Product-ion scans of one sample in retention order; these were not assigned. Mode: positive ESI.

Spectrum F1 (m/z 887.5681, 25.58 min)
major (>50%): 887.568. moderate (15-50%): 461.232 / 460.225 / 459.218. minor (<15%): 533.255 / 505.223 / 447.217 / 445.202 / 433.238 / 431.187.

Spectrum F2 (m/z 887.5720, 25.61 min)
major (>50%): 887.567. moderate (15-50%): 461.231 / 460.224 / 459.218. minor (<15%): 870.564 / 533.255 / 447.217 / 445.202 / 433.238 / 431.187.

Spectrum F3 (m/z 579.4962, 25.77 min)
major (>50%): 579.496. minor (<15%): 577.421.

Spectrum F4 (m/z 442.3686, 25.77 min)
major (>50%): 442.368 / 176.071. moderate (15-50%): 149.060. minor (<15%): 177.074 / 93.070.

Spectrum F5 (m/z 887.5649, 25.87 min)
major (>50%): 885.552 / 575.265 / 459.217. moderate (15-50%): 887.561 / 576.268 / 474.237 / 473.233 / 461.231 / 460.223 / 445.202.

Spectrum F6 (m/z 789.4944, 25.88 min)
major (>50%): 789.495. moderate (15-50%): 460.225 / 445.201. minor (<15%): 461.232 / 459.217 / 447.216 / 446.208 / 433.238 / 432.191 / 431.185.

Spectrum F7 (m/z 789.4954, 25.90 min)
major (>50%): 789.495. moderate (15-50%): 433.239. minor (<15%): 461.233 / 460.225 / 459.218 / 447.216 / 446.209 / 445.203 / 432.192 / 431.186.

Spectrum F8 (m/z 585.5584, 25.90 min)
major (>50%): 585.557. moderate (15-50%): 583.543.

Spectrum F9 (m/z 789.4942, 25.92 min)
major (>50%): 789.494. moderate (15-50%): 460.225. minor (<15%): 461.232 / 459.218 / 447.216 / 446.208 / 445.202 / 433.239 / 432.192 / 431.186.

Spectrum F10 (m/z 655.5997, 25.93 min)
major (>50%): 655.599. minor (<15%): 653.584.

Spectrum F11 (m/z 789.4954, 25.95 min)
major (>50%): 789.495. moderate (15-50%): 461.232 / 460.224 / 445.203. minor (<15%): 459.218 / 447.217 / 446.207 / 433.238 / 432.191 / 431.186.

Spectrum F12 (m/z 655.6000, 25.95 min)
major (>50%): 655.600. minor (<15%): 653.584.

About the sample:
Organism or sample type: Pseudo-nitzschia multistriata
Instrument: Bruker Daltonics maXis series
Material: cell pellet endo-metabolites
Medium: artificial sea water
Dataset: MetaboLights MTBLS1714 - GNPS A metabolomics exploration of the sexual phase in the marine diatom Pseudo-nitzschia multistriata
